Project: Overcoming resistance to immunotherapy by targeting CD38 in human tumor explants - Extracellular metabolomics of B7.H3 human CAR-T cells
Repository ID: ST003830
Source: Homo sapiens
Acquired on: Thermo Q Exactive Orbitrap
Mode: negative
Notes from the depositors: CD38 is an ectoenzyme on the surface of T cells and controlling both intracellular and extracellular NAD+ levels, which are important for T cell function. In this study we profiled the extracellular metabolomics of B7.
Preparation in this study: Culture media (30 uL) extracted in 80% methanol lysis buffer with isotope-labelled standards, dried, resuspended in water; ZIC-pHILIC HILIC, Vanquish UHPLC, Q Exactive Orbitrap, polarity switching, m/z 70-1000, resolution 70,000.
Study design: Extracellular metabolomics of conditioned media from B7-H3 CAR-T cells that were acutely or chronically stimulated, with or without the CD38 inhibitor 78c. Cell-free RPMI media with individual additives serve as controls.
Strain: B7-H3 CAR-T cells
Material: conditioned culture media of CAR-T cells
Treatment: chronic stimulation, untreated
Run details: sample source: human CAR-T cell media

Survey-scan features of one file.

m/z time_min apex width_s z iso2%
323.061 7.16 2.5e6 8 - -
439.089 7.16 2.2e6 7 1 -
324.033 7.16 1.4e6 6 1 -
295.033 7.16 1.3e6 8 - -
210.038 7.16 1.2e6 9 - -
163.024 7.16 1.2e6 7 - -
362.018 7.16 6.3e5 5 - -
230.103 7.16 5.7e5 7 - -
438.093 7.16 5.6e5 9 - -
116.035 7.16 4.2e5 15 - -
407.063 7.16 3.8e5 6 - -
256.093 7.16 3.6e5 8 - -
201.113 7.16 3.6e5 9 - -
84.045 7.16 3.3e5 7 - -
273.061 7.16 3.2e5 10 - -
231.050 7.18 2.4e6 13 1 -
469.099 7.18 2.3e6 7 - -
126.019 7.18 2.0e6 7 - -
259.129 7.18 1.9e6 10 1 -
246.061 7.18 1.3e6 6 - -
319.047 7.18 1.2e6 5 - -
196.061 7.18 1.2e6 6 - -
131.009 7.18 1.1e6 5 - -
83.014 7.18 9.4e5 6 - -
275.057 7.18 8.5e5 5 - -
417.067 7.18 8.1e5 8 - -
283.118 7.18 7.4e5 17 - -
73.029 7.18 7.0e5 8 - -
251.003 7.18 7.0e5 5 - -
103.040 7.18 6.9e5 7 - -
468.103 7.18 6.6e5 6 - -
221.066 7.18 6.2e5 8 - -
293.114 7.18 5.9e5 7 - -
177.040 7.18 5.7e5 8 - -
369.007 7.18 4.9e5 10 - -
381.084 7.18 4.7e5 5 - -
301.056 7.18 4.7e5 5 - -
82.030 7.18 4.7e5 9 - -
152.035 7.18 4.6e5 8 - -
248.077 7.18 4.5e5 9 - -
303.053 7.18 4.3e5 8 - -
235.045 7.18 3.9e5 7 - -
285.024 7.18 3.6e5 8 - -
217.052 7.18 3.5e5 7 - -
342.043 7.18 3.3e5 10 - -
100.004 7.18 2.5e5 13 - -
365.035 7.20 2.4e6 7 1 -
128.074 7.20 2.1e6 9 - -
168.077 7.20 2.0e6 8 - -
291.035 7.20 2.0e6 9 1 -
201.040 7.20 1.9e6 8 - -
128.051 7.20 1.5e6 7 - -
335.061 7.20 1.4e6 10 - -
226.083 7.20 1.3e6 7 - -
139.998 7.20 1.3e6 6 - -
142.998 7.20 1.1e6 14 - -
329.051 7.20 1.1e6 6 - -
228.098 7.20 8.9e5 7 - -
193.035 7.20 8.2e5 8 - -
274.056 7.20 7.9e5 10 - -
293.013 7.20 7.2e5 5 - -
140.986 7.20 7.2e5 5 - -
155.009 7.20 7.1e5 6 - -
198.040 7.20 7.0e5 6 - -
117.019 7.20 6.9e5 8 - -
247.063 7.20 6.5e5 5 - -
345.063 7.20 6.4e5 6 - -
163.061 7.20 6.2e5 7 - -
247.045 7.20 5.9e5 9 - -
330.063 7.20 5.5e5 10 - -
116.066 7.20 5.3e5 8 - -
339.122 7.20 5.3e5 7 - -
292.082 7.20 4.8e5 7 - -
371.043 7.20 4.3e5 5 - -
186.016 7.20 3.7e5 6 - -
298.054 7.20 3.7e5 7 - -
291.052 7.20 3.4e5 10 - -
223.045 7.20 3.2e5 6 - -
271.045 7.20 3.0e5 7 - -
91.740 7.20 2.7e5 10 - -
277.056 7.22 1.9e6 10 - -
180.033 7.22 1.6e6 8 - -
203.036 7.22 1.2e6 6 - -
317.018 7.22 1.1e6 6 - -
149.045 7.22 9.1e5 6 - -
127.004 7.22 9.0e5 17 - -
331.066 7.22 8.7e5 10 - -
191.030 7.22 7.9e5 11 - -
172.025 7.22 6.3e5 7 - -
111.020 7.22 6.0e5 9 - -
231.031 7.22 5.9e5 6 - -
377.072 7.22 5.7e5 9 - -
273.042 7.22 5.7e5 5 - -
203.019 7.22 4.9e5 10 - -
178.054 7.22 4.8e5 7 - -
143.035 7.22 4.6e5 14 - -
368.029 7.22 3.9e5 6 - -
214.035 7.22 3.9e5 6 - -
290.944 7.22 3.8e5 8 - -
200.019 7.22 2.9e5 9 - -
383.046 7.24 2.1e6 7 - -
199.024 7.24 2.0e6 8 1 -
289.056 7.24 1.1e6 13 - -
158.014 7.24 9.8e5 5 - -
117.068 7.24 8.3e5 10 - -
127.995 7.24 8.0e5 7 - -
359.061 7.24 5.7e5 26 - -
165.991 7.24 5.1e5 13 - -
121.082 7.24 3.8e5 9 - -
110.024 7.24 3.6e5 14 - -
141.019 7.24 3.6e5 14 - -
333.046 7.24 2.9e5 11 - -
215.067 7.25 1.8e6 11 - -
146.965 7.25 1.2e6 8 - -
205.035 7.25 6.3e5 8 - -
98.024 7.25 6.1e5 86 - -
173.026 7.25 3.8e5 9 - -
186.077 7.27 7.6e5 10 - -
339.104 7.27 5.3e5 8 - -
239.019 7.27 3.9e5 10 - -
143.107 7.27 2.8e5 78 - -
101.061 7.27 2.6e5 5 - -
171.139 7.27 2.4e5 24 - -
159.066 7.29 1.9e6 9 - -
245.030 7.29 8.9e5 17 1 -
277.024 7.29 3.5e5 6 - -
427.133 7.29 3.1e5 8 1 -
112.051 7.29 2.8e5 83 - -
116.085 7.29 2.6e5 11 - -
254.015 7.31 1.4e6 13 - -
304.067 7.31 1.1e6 13 - -
229.035 7.31 1.0e6 11 - -
157.123 7.31 3.4e5 81 - -
173.056 7.31 3.3e5 10 - -
301.041 7.31 2.5e5 6 - -
161.009 7.33 2.4e6 9 - -
214.021 7.33 1.9e6 9 - -
152.023 7.33 7.9e5 10 - -
114.051 7.33 7.2e5 8 - -
187.097 7.33 5.4e5 10 - -
108.020 7.33 5.2e5 9 - -
236.004 7.33 4.8e5 11 - -
114.061 7.33 4.6e5 13 - -
190.009 7.33 3.6e5 13 - -
294.179 7.33 2.9e5 74 - -
137.104 7.33 2.9e5 24 - -
241.035 7.33 2.8e5 31 - -
250.951 7.33 2.7e5 8 - -
170.996 7.35 1.5e6 10 - -
325.042 7.35 4.1e5 10 - -
280.068 7.35 3.7e5 8 - -
239.140 7.35 3.0e5 45 - -
208.059 7.35 2.6e5 9 - -
130.998 7.35 2.4e5 13 - -
148.043 7.37 1.4e6 39 - -
152.995 7.37 8.3e5 10 - -
156.077 7.37 5.8e5 13 - -
343.053 7.37 3.6e5 8 - -
86.025 7.37 3.0e5 15 - -
244.045 7.37 3.0e5 21 - -
145.050 7.37 2.8e5 13 - -
115.003 7.39 2.8e6 9 1 -
319.067 7.39 8.7e5 17 1 -
263.040 7.39 8.6e5 15 - -
278.938 7.39 5.8e5 7 - -
203.056 7.39 4.0e5 17 - -
266.029 7.39 3.5e5 8 - -
100.985 7.41 1.0e6 74 - -
215.837 7.41 4.9e5 9 - -
391.032 7.43 9.2e5 9 1 -
115.053 7.43 4.7e5 15 - -
361.077 7.43 3.9e5 20 - -
318.931 7.43 2.7e5 8 - -
114.052 7.45 8.8e5 14 - -
114.052 7.45 8.3e5 5 - -
379.122 7.45 2.8e5 22 - -
228.051 7.46 2.8e6 13 1 -
391.088 7.46 5.4e5 21 - -
80.012 7.46 2.7e5 49 - -
114.063 7.46 2.4e5 10 - -
351.074 7.48 1.8e6 10 1 -
91.040 7.48 1.7e6 74 - -
293.996 7.48 1.4e6 12 - -
371.974 7.48 1.1e6 10 - -
461.074 7.48 9.5e5 14 1 -
251.003 7.48 3.8e5 15 - -
182.045 7.48 3.5e5 15 - -
450.947 7.48 2.7e5 15 - -
460.077 7.48 2.5e5 14 - -
219.050 7.48 2.3e5 23 - -
350.077 7.50 4.8e5 9 - -
390.981 7.50 3.7e5 14 - -
187.108 7.52 6.5e5 12 - -
201.004 7.52 3.7e5 14 - -
331.091 7.52 2.6e5 13 - -
245.077 7.54 2.6e6 14 1 -
117.036 7.54 8.0e5 40 - -
469.083 7.54 5.0e5 18 - -
465.105 7.54 2.9e5 12 - -
232.054 7.54 2.5e5 10 - -
